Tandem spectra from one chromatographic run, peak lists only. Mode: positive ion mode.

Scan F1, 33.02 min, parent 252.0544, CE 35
	178.1080: 4
	188.0343: 11
	193.7884: 7
	206.0466: 15
	207.1569: 42
	208.1329: 14
	211.1247: 100
	216.0800: 6
	223.1685: 4
	224.0002: 11
	229.0022: 20
	233.1367: 6
	234.1708: 22
	234.9881: 7
	235.9505: 14
	237.1671: 17
	238.1175: 4
	244.1069: 16

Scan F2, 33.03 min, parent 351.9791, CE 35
	231.9055: 20
	241.1688: 12
	259.2308: 33
	263.1091: 13
	277.2478: 14
	281.0609: 33
	296.0114: 16
	306.1454: 15
	307.1159: 14
	309.1787: 18
	311.2350: 35
	312.1324: 14
	323.8843: 39
	333.1874: 71
	334.3830: 50
	335.9706: 100
	337.0453: 99
	342.2806: 27

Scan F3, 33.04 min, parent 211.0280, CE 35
	81.0320: 3
	127.1693: 4
	135.0647: 3
	136.0191: 3
	140.9900: 7
	152.8904: 3
	154.9110: 5
	168.2099: 7
	168.9491: 13
	170.0647: 3
	183.0706: 14
	190.1096: 20
	191.0526: 6
	193.1387: 30
	193.9305: 8
	195.0068: 100
	197.0281: 10
	201.8089: 4

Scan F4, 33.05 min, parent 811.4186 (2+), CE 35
	666.0699: 12
	679.7678: 26
	680.5171: 32
	722.5792: 13
	723.5032: 4
	728.1152: 5
	736.5621: 100
	737.5759: 17
	788.0475: 16
	788.9661: 6
	793.5952: 7
	801.7698: 7
	994.4509: 4
	1065.4336: 8
	1164.5070: 17
	1165.4900: 10
	1221.5520: 7
	1222.5632: 5

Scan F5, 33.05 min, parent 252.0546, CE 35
	130.1551: 15
	151.1625: 11
	187.8071: 11
	195.2067: 9
	206.0561: 12
	207.0827: 100
	208.1603: 11
	211.0726: 83
	221.7797: 7
	224.0789: 23
	225.0668: 9
	228.7952: 16
	233.1891: 22
	234.1343: 31
	237.0117: 18
	240.1643: 7
	241.0179: 9
	242.9581: 20

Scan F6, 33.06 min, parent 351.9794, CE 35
	251.1676: 7
	281.1803: 12
	293.8548: 12
	303.1647: 9
	305.3597: 10
	306.0459: 10
	307.0872: 16
	311.1647: 17
	317.2999: 18
	319.3640: 20
	323.0418: 6
	324.1060: 21
	324.9437: 10
	333.2664: 44
	334.1068: 47
	335.1288: 10
	336.0261: 53
	337.0499: 100

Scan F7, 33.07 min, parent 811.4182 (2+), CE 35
	666.1153: 14
	680.0869: 48
	681.0414: 10
	722.6295: 13
	727.6863: 4
	736.5857: 100
	737.5009: 20
	788.1369: 18
	793.1015: 7
	793.9947: 5
	801.7732: 5
	994.3572: 4
	1065.4310: 6
	1066.4844: 5
	1164.5117: 16
	1165.5831: 10
	1221.6128: 7
	1222.6063: 4

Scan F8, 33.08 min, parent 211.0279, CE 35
	105.0676: 2
	133.1590: 3
	141.0427: 11
	149.9313: 3
	151.1933: 10
	163.0002: 3
	165.0713: 11
	166.9244: 3
	169.1594: 14
	170.1276: 4
	181.1719: 14
	182.2294: 4
	189.9976: 10
	193.1187: 11
	193.9929: 7
	194.9606: 100
	196.1344: 6
	197.1476: 9

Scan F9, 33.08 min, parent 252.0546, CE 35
	147.0561: 5
	177.9863: 4
	182.2299: 5
	206.0002: 19
	207.1074: 51
	208.1675: 11
	211.1497: 100
	223.1994: 5
	224.1461: 13
	228.9396: 29
	233.1154: 12
	234.0908: 35
	235.2306: 10
	236.1156: 10
	240.9981: 4
	242.8088: 16
	243.8411: 59
	244.7738: 5

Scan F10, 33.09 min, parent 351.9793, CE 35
	223.1711: 7
	262.9781: 6
	277.3199: 11
	281.0207: 12
	297.1899: 7
	305.0948: 6
	306.0793: 6
	308.1761: 18
	309.0680: 19
	311.1212: 18
	315.2039: 9
	321.0499: 10
	324.0050: 34
	328.8912: 7
	333.3809: 94
	334.2690: 25
	335.9531: 86
	336.9338: 100

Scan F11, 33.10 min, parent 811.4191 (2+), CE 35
	665.7721: 5
	666.4407: 8
	680.1027: 47
	681.0069: 11
	722.6713: 12
	723.5693: 4
	727.6955: 6
	736.6047: 100
	737.5889: 16
	787.8954: 11
	788.6540: 8
	793.1063: 6
	801.7559: 6
	1065.4773: 8
	1066.4989: 6
	1164.6052: 16
	1165.5754: 10
	1221.5752: 6

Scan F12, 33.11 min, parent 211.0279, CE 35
	141.1817: 4
	153.1556: 3
	154.9366: 7
	165.0228: 8
	166.9943: 4
	168.0842: 3
	169.1318: 13
	174.0965: 5
	180.8546: 4
	182.1282: 15
	183.1659: 8
	191.9174: 7
	193.1389: 24
	195.1340: 100
	196.2310: 9
	197.0800: 18
	198.0517: 3
	198.9413: 3

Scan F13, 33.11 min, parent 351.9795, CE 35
	190.1953: 15
	262.8430: 12
	266.8862: 19
	295.8610: 25
	305.3625: 15
	306.1642: 18
	307.9418: 17
	309.0972: 22
	311.1968: 16
	315.3292: 13
	324.0714: 59
	333.1742: 100
	334.2159: 52
	335.2112: 20
	336.0294: 87
	337.1130: 83
	344.3004: 13
	351.9803: 15

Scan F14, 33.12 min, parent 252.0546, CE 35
	130.0719: 8
	164.1262: 5
	188.0921: 5
	193.9916: 4
	206.0586: 6
	207.1955: 66
	208.1071: 5
	211.0862: 100
	215.1542: 4
	223.8685: 25
	228.9126: 13
	231.0275: 9
	233.9940: 46
	235.1403: 8
	235.9998: 14
	236.9219: 10
	242.0955: 10
	244.2876: 24

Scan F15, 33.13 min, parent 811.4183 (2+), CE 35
	666.1098: 14
	680.0740: 47
	681.0061: 9
	722.6711: 14
	727.9293: 5
	736.5954: 100
	737.5008: 20
	787.8536: 10
	788.5912: 12
	793.1710: 9
	793.9974: 4
	801.6870: 6
	1065.4663: 9
	1066.4877: 4
	1164.5430: 17
	1165.5481: 10
	1221.5800: 7
	1222.6023: 4

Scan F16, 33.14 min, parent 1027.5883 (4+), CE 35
	510.2724: 7
	683.3700: 8
	684.1146: 19
	693.1605: 6
	724.0382: 6
	757.8716: 7
	833.2388: 7
	834.2260: 8
	851.2189: 100
	852.2462: 10
	859.2433: 13
	860.2424: 41
	989.1434: 7
	994.0632: 8
	1007.4573: 6
	1009.4430: 11
	1163.5233: 6
	1256.5121: 9

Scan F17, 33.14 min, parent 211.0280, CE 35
	118.1057: 5
	124.9870: 6
	135.0541: 6
	141.1605: 12
	147.1519: 4
	155.1950: 8
	168.1571: 5
	169.1978: 19
	170.1423: 7
	175.1031: 5
	177.0155: 5
	182.9139: 8
	193.1184: 27
	194.0672: 5
	194.9769: 100
	195.9659: 11
	197.0950: 20
	198.9596: 15

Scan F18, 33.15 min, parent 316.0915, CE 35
	116.1494: 4
	212.2439: 13
	238.2990: 6
	242.2630: 10
	250.2850: 30
	252.2655: 3
	268.2564: 3
	269.2469: 4
	279.2185: 17
	280.2878: 56
	297.3613: 19
	298.2922: 100

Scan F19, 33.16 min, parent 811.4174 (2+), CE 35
	665.8376: 9
	666.4891: 11
	680.1375: 78
	681.0547: 11
	722.5981: 20
	727.8018: 6
	736.3546: 85
	737.0420: 100
	788.1154: 29
	789.0554: 7
	793.2142: 13
	801.6656: 9
	1065.4634: 12
	1066.4886: 6
	1164.5471: 28
	1165.5927: 15
	1221.5745: 12
	1222.6421: 6

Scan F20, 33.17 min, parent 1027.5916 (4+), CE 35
	683.1074: 19
	684.1105: 21
	693.1152: 10
	752.4600: 7
	834.2762: 8
	842.4606: 6
	850.1952: 37
	851.2430: 100
	852.2695: 9
	860.0923: 96
	910.9811: 10
	950.7379: 9
	1035.6460: 11
	1047.8315: 7
	1104.0698: 12
	1190.2460: 7
	1256.2019: 15
	1320.4156: 8

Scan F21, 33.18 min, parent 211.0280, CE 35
	109.0315: 4
	129.1453: 4
	137.1109: 3
	155.1722: 3
	167.1129: 4
	169.1334: 17
	172.9699: 2
	181.9717: 11
	183.0588: 17
	190.1523: 19
	190.9445: 8
	193.0961: 13
	194.0799: 4
	195.0982: 100
	196.1379: 7
	197.2419: 9
	199.0819: 3
	201.9223: 6

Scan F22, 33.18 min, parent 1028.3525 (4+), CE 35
	852.2878: 31
	864.9144: 27
	891.7357: 55
	900.5309: 34
	920.2063: 26
	951.0811: 100
	998.7490: 26
	1007.6161: 34
	1047.7546: 25
	1104.3815: 69
	1105.1750: 52
	1135.1747: 25
	1155.1021: 50
	1163.3896: 57
	1164.1499: 59
	1190.8972: 43
	1207.2815: 57
	1256.8278: 92

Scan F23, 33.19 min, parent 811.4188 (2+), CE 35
	666.0599: 12
	680.0756: 48
	680.9549: 8
	722.3187: 6
	723.0539: 8
	727.7728: 3
	736.5588: 100
	737.5737: 20
	788.1224: 21
	793.2090: 6
	801.7717: 7
	994.5279: 3
	1065.4572: 7
	1066.4821: 4
	1164.6024: 14
	1165.5452: 9
	1221.5068: 7
	1222.5123: 6

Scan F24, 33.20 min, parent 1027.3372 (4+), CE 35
	683.1796: 17
	684.1779: 34
	691.9828: 16
	693.1938: 9
	833.3838: 13
	834.3199: 13
	842.1401: 16
	850.5596: 47
	851.2982: 100
	859.3147: 43
	860.1167: 76
	901.1670: 10
	993.3094: 12
	1125.9451: 10
	1154.5952: 26
	1162.9531: 9
	1206.6421: 15
	1256.4285: 42

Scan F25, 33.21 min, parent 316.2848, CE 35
	116.0637: 4
	238.2482: 4
	242.2628: 10
	250.3032: 29
	262.2977: 16
	280.2735: 50
	298.2591: 100

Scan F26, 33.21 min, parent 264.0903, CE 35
	180.0295: 2
	235.8720: 4
	246.2363: 3
	248.9854: 100
	251.1068: 3

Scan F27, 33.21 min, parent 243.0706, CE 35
	77.0966: 7
	129.1136: 2
	145.0656: 6
	168.9349: 2
	173.1153: 4
	193.0642: 3
	196.9911: 9
	202.0561: 57
	207.1592: 2
	211.1649: 2
	212.9772: 6
	215.1740: 8
	219.8686: 3
	222.1976: 24
	222.9907: 3
	225.2033: 100
	239.2054: 2

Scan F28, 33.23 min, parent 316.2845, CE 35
	116.1099: 4
	238.1841: 5
	242.3061: 12
	250.2425: 27
	251.2709: 3
	262.2780: 17
	280.2508: 48
	298.2988: 100

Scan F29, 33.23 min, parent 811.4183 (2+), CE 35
	666.1193: 12
	680.1149: 53
	681.0809: 8
	722.6372: 16
	727.6895: 4
	736.5424: 100
	737.4970: 18
	788.0684: 18
	789.0424: 4
	793.5584: 5
	801.7310: 6
	1065.4629: 9
	1066.4744: 5
	1164.5443: 14
	1165.5847: 10
	1166.6526: 4
	1221.5259: 7
	1222.6001: 4

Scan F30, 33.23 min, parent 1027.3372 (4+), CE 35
	684.1990: 53
	850.5516: 34
	851.4618: 100
	852.4915: 44
	860.2289: 45
	891.6412: 31
	950.8348: 67
	1007.4489: 34
	1047.9083: 39
	1104.2864: 57
	1105.1211: 35
	1134.9189: 58
	1154.8887: 42
	1163.6921: 37
	1190.4265: 57
	1207.3381: 100
	1256.5936: 49
	1257.2324: 46

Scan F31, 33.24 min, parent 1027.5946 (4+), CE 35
	558.9390: 8
	658.6401: 11
	667.0997: 7
	683.3754: 22
	684.2860: 33
	693.1733: 19
	834.3640: 7
	842.2794: 8
	850.4409: 40
	851.2021: 100
	859.1704: 9
	860.1295: 46
	891.5657: 8
	1009.4832: 12
	1163.0105: 6
	1208.9417: 15
	1209.7560: 9
	1356.1715: 10

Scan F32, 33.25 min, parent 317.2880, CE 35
	116.1508: 7
	213.2617: 8
	242.2240: 15
	243.2316: 8
	250.3076: 28
	263.3102: 14
	280.2927: 50
	281.2988: 47
	298.2765: 100
	299.3539: 96

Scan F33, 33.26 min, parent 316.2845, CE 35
	116.1164: 5
	242.3013: 13
	250.2929: 32
	280.3174: 52
	298.2874: 100

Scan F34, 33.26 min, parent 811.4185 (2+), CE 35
	665.8361: 7
	666.5730: 6
	680.0526: 47
	681.0258: 10
	722.4195: 8
	723.0485: 9
	727.6270: 4
	736.6063: 100
	737.5215: 13
	788.1422: 19
	793.2489: 6
	794.0145: 4
	801.8132: 9
	1065.4875: 7
	1066.4772: 5
	1164.4806: 16
	1165.5195: 10
	1221.5364: 6

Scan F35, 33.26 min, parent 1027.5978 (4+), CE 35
	683.1885: 26
	684.2072: 21
	838.7181: 12
	850.1239: 34
	851.2944: 100
	852.3125: 11
	859.3315: 15
	860.2290: 59
	864.6123: 10
	900.3210: 16
	910.9011: 9
	951.2751: 12
	998.0955: 8
	1103.8221: 8
	1104.6516: 9
	1154.9553: 17
	1247.1996: 12
	1256.7898: 21

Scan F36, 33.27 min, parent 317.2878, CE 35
	116.0927: 5
	239.2744: 3
	242.2226: 12
	250.2146: 27
	251.2585: 23
	252.2508: 2
	262.2805: 14
	263.3286: 18
	269.3050: 2
	280.3056: 48
	281.3172: 46
	298.3362: 84
	299.3208: 100

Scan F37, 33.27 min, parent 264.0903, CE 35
	217.9824: 3
	235.9140: 3
	246.1621: 2
	248.9973: 100

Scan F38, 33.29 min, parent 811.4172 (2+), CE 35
	665.8443: 7
	666.5997: 7
	680.0857: 50
	681.0226: 9
	722.6912: 12
	727.6559: 5
	736.5876: 100
	737.4617: 18
	788.1190: 19
	789.0085: 4
	793.5499: 10
	801.6600: 5
	994.4634: 4
	1065.4395: 7
	1164.5701: 17
	1165.5485: 10
	1221.5660: 8
	1222.5168: 4

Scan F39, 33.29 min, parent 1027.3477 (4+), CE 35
	666.0550: 13
	683.0806: 21
	684.2854: 48
	693.0516: 18
	735.1995: 9
	834.1619: 32
	842.2236: 12
	850.5132: 30
	851.3049: 100
	852.0962: 27
	859.0712: 11
	860.1388: 85
	990.8868: 12
	998.0310: 12
	1006.9897: 12
	1010.0050: 10
	1256.5723: 17
	1331.6000: 9

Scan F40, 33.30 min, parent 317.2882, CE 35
	116.0606: 4
	212.2723: 11
	239.2991: 3
	242.2801: 7
	251.3055: 24
	262.2733: 10
	263.3153: 18
	271.2664: 2
	280.2701: 30
	281.2681: 52
	298.3114: 57
	299.3167: 100

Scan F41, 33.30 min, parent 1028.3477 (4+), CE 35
	848.6766: 29
	852.3424: 44
	891.6578: 69
	900.3901: 27
	901.0978: 29
	950.7107: 39
	951.6307: 36
	999.0940: 32
	1007.3005: 43
	1104.4707: 59
	1105.1278: 28
	1154.7596: 41
	1163.3965: 67
	1164.2476: 79
	1164.8936: 30
	1206.9950: 28
	1207.7777: 26
	1256.8634: 100

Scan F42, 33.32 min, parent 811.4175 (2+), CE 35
	666.0512: 21
	679.7919: 46
	680.5358: 53
	722.4120: 12
	723.0615: 15
	727.6204: 7
	736.3104: 99
	737.0203: 100
	788.1523: 30
	789.0114: 7
	793.2068: 13
	794.0750: 8
	802.0398: 7
	1065.4792: 12
	1066.5220: 7
	1164.5679: 27
	1165.5679: 17
	1221.5161: 10

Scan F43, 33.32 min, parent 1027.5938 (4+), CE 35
	667.1819: 11
	683.2712: 18
	684.2289: 46
	693.1807: 14
	833.5035: 24
	834.3751: 14
	850.3872: 33
	851.2913: 100
	852.3629: 9
	859.2321: 11
	860.2213: 75
	877.2629: 9
	950.8302: 14
	998.1726: 21
	1007.5208: 12
	1008.4165: 8
	1056.6050: 14
	1134.6196: 10

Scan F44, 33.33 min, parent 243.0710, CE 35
	77.0909: 3
	108.9662: 4
	169.1867: 4
	173.1443: 7
	179.1609: 5
	183.2033: 10
	197.1804: 14
	201.1523: 4
	201.9948: 55
	206.9973: 5
	211.2262: 13
	213.1251: 4
	215.1272: 8
	219.9866: 6
	220.9248: 5
	225.2391: 100
	233.8114: 11
	235.0312: 36

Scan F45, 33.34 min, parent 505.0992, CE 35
	265.1430: 3
	283.1738: 5
	413.0759: 4
	473.0146: 100
	487.0930: 39
	488.9134: 59

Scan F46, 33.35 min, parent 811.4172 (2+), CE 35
	665.7987: 5
	666.5054: 9
	680.1355: 44
	681.0695: 8
	722.3216: 7
	723.1172: 6
	736.5774: 100
	737.5410: 21
	788.0862: 17
	793.2078: 6
	794.0095: 5
	801.7196: 6
	994.4397: 5
	1065.5388: 8
	1164.5464: 15
	1165.5282: 11
	1221.4912: 6
	1222.5079: 4

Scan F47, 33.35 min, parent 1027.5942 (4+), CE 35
	368.2949: 8
	491.1692: 7
	623.1777: 11
	666.6138: 26
	683.1555: 16
	684.1346: 59
	693.1835: 7
	696.2327: 7
	740.4914: 7
	833.7623: 14
	834.4260: 8
	850.2487: 13
	851.2266: 100
	859.0828: 24
	860.2266: 74
	999.1814: 7
	1163.9242: 9
	1256.2467: 8

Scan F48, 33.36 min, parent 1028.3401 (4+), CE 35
	852.2054: 41
	891.6068: 43
	900.2653: 47
	920.0306: 41
	950.8916: 58
	951.6248: 34
	998.5598: 42
	1007.2964: 37
	1104.6858: 93
	1135.2188: 86
	1154.8785: 48
	1163.6013: 100
	1164.5431: 61
	1191.1401: 40
	1207.0840: 45
	1256.1919: 37
	1256.9381: 64
	1257.7267: 35

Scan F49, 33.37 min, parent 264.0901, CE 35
	217.9505: 3
	235.9046: 2
	249.0024: 100
	251.0520: 3

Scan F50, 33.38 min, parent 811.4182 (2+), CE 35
	666.0769: 21
	679.8051: 40
	680.5400: 46
	722.3707: 10
	722.9862: 9
	736.3438: 100
	737.0571: 87
	788.1395: 31
	793.3821: 9
	794.0914: 9
	801.8548: 11
	994.4121: 7
	1065.4788: 10
	1066.4932: 7
	1164.5586: 27
	1165.5354: 15
	1221.5508: 11
	1222.5676: 7

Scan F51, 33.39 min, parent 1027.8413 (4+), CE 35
	472.4015: 9
	667.1596: 11
	683.3732: 17
	684.3798: 46
	692.4838: 38
	693.3758: 31
	833.1364: 10
	834.3652: 16
	842.0411: 18
	847.9464: 10
	850.3059: 21
	851.2605: 82
	859.5634: 60
	860.1887: 100
	1008.1282: 13
	1206.9030: 15
	1256.2424: 18
	1257.1364: 11

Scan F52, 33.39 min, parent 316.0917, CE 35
	242.2771: 57
	250.2104: 12
	280.2309: 47
	298.2780: 100

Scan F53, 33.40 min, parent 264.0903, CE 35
	218.0069: 2
	236.1641: 4
	246.1334: 3
	249.0096: 100

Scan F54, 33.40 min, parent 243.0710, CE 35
	109.0686: 2
	129.1550: 3
	165.1517: 5
	192.8533: 4
	197.0983: 7
	198.8810: 5
	202.0869: 46
	207.1461: 5
	210.9263: 8
	212.1306: 9
	212.9489: 2
	215.0499: 7
	225.1026: 100
	226.0094: 6
	227.1534: 2
	234.2677: 2

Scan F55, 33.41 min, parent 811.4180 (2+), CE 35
	308.2256: 3
	666.0469: 12
	679.8447: 22
	680.5294: 28
	722.6661: 11
	727.5864: 3
	736.6027: 100
	737.5263: 13
	788.1437: 17
	793.2126: 8
	793.8762: 3
	801.7088: 5
	1065.4641: 5
	1066.5818: 4
	1164.5513: 16
	1165.5603: 11
	1221.5957: 5
	1222.6512: 4

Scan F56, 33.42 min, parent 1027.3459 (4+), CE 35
	667.1748: 11
	683.2385: 31
	692.3912: 16
	693.0670: 31
	736.3065: 11
	834.2168: 25
	851.1730: 65
	859.1450: 33
	860.1882: 100
	950.4939: 14
	1009.2994: 21
	1010.8674: 10
	1104.2181: 9
	1134.9507: 11
	1163.2615: 20
	1207.3738: 10
	1256.4150: 24
	1257.1718: 10

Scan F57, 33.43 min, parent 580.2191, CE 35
	337.0999: 7
	367.2184: 4
	381.1155: 100
	547.0941: 3
	548.0826: 7
	550.3478: 3
	570.3870: 2

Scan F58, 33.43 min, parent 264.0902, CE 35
	180.1432: 3
	218.0476: 3
	236.0009: 3
	246.1671: 7
	248.9415: 100

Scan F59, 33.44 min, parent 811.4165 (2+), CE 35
	665.8339: 7
	666.5250: 6
	680.0926: 46
	681.0370: 9
	722.3508: 6
	723.0870: 8
	736.6112: 100
	737.5754: 15
	787.8572: 10
	788.6136: 9
	793.1497: 6
	801.7186: 7
	1065.5725: 8
	1066.5999: 4
	1164.5281: 16
	1165.5902: 8
	1221.5566: 6
	1222.6252: 5

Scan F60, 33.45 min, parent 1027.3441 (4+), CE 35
	693.1161: 36
	834.1412: 15
	842.4608: 10
	850.3232: 10
	851.2703: 61
	858.9479: 18
	860.0494: 100
	883.0573: 11
	951.0645: 12
	953.7676: 12
	995.6083: 10
	997.8214: 16
	998.8356: 14
	1009.3160: 18
	1011.8225: 23
	1249.0962: 10
	1256.1407: 15
	1256.8069: 12

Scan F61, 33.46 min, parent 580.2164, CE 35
	337.1196: 7
	367.1794: 3
	381.1091: 100
	547.2371: 2
	548.1148: 5
	550.2867: 3

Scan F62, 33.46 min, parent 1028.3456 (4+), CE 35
	789.8618: 37
	891.6448: 67
	892.4159: 37
	900.0830: 26
	911.6215: 39
	950.7477: 76
	951.6383: 45
	1007.3557: 35
	1104.3475: 49
	1105.0791: 37
	1134.8779: 45
	1154.7516: 38
	1155.8666: 29
	1163.5793: 83
	1164.3966: 56
	1206.9727: 30
	1256.7577: 100
	1257.6302: 33

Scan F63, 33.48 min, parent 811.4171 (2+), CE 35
	666.0565: 13
	679.7955: 27
	680.5334: 28
	722.6118: 11
	728.0388: 5
	736.5714: 100
	737.4754: 17
	788.0871: 17
	789.1368: 5
	793.1197: 6
	794.0544: 5
	801.4625: 5
	802.1725: 5
	1065.4397: 9
	1066.6384: 4
	1164.5317: 14
	1165.4995: 10
	1221.4811: 6

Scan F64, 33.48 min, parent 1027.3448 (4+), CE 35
	684.2963: 21
	692.0681: 25
	693.1716: 39
	789.6974: 13
	832.6146: 16
	850.4677: 21
	851.2496: 100
	859.1184: 28
	860.1173: 100
	864.7561: 18
	982.7100: 23
	997.9171: 46
	1011.3317: 19
	1048.6387: 13
	1220.4066: 13
	1256.8042: 13
	1440.2085: 13
	1514.9211: 14

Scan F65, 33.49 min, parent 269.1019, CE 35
	181.0704: 100
	209.0363: 12
	241.1060: 6

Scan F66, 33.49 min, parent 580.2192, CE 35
	337.1492: 7
	367.2387: 4
	381.1633: 100
	547.2372: 2
	548.1295: 6
	550.4261: 4
	570.3312: 3

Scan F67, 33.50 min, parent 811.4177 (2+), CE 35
	666.0749: 15
	680.1110: 48
	681.1033: 8
	722.6546: 15
	727.6740: 6
	736.5905: 100
	737.4883: 19
	787.9139: 11
	788.5993: 12
	793.1891: 8
	801.6481: 7
	994.4677: 4
	1065.4935: 6
	1066.5044: 4
	1164.5383: 18
	1165.5863: 10
	1221.6069: 8
	1222.6082: 5

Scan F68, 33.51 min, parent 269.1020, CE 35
	181.0936: 100
	209.0865: 14
	241.0107: 6

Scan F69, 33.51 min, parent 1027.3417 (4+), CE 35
	692.0449: 49
	693.1400: 35
	789.8157: 21
	834.0797: 68
	850.3375: 56
	851.3657: 100
	852.4231: 30
	859.3147: 46
	860.1969: 76
	969.7390: 36
	978.2720: 44
	993.5547: 61
	998.2196: 68
	1006.8229: 24
	1009.0950: 22
	1009.8435: 25
	1011.5592: 20
	1256.7161: 20

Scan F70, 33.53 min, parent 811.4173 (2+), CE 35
	666.1358: 13
	680.1021: 48
	681.0762: 7
	722.6674: 12
	736.5943: 100
	737.4695: 17
	788.0756: 17
	789.0412: 4
	793.6042: 7
	801.6947: 6
	994.4149: 5
	1065.5039: 8
	1066.4644: 4
	1164.5037: 17
	1165.5828: 9
	1166.6178: 3
	1221.5675: 6
	1222.6400: 5

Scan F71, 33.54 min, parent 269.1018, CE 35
	181.1363: 100
	209.0200: 13
	237.0974: 2
	241.1065: 6

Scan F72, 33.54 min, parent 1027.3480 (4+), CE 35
	834.1685: 22
	850.3394: 36
	851.2642: 100
	859.1205: 21
	860.1416: 73
	900.5452: 9
	950.6133: 10
	951.7515: 12
	969.8513: 10
	981.8353: 26
	982.5432: 9
	997.6226: 36
	1007.1427: 11
	1009.3861: 16
	1011.4590: 47
	1154.9041: 20
	1207.0833: 16
	1256.9120: 16

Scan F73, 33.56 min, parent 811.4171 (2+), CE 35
	666.0346: 13
	680.1002: 47
	681.0607: 10
	722.3370: 6
	723.0884: 9
	736.5717: 100
	737.5115: 18
	787.8889: 11
	788.5688: 11
	793.2210: 7
	794.0551: 5
	801.7242: 6
	994.4727: 5
	1065.4338: 8
	1164.5244: 16
	1165.5657: 9
	1221.5593: 6
	1222.5803: 5

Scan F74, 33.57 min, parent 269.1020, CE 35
	181.0687: 100
	209.1036: 12
	241.0554: 6

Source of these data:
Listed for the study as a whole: Allium tuberosum, Allium fistulosum x Allium tuberosum, Allium fistulosum, blank sample
Acquired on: LTQ-FT (Thermo Fisher Scientific)
Run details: tissue: leaf; cultivar: Nakamidori; organism: Allium fistulosum x Allium tuberosum
Dataset: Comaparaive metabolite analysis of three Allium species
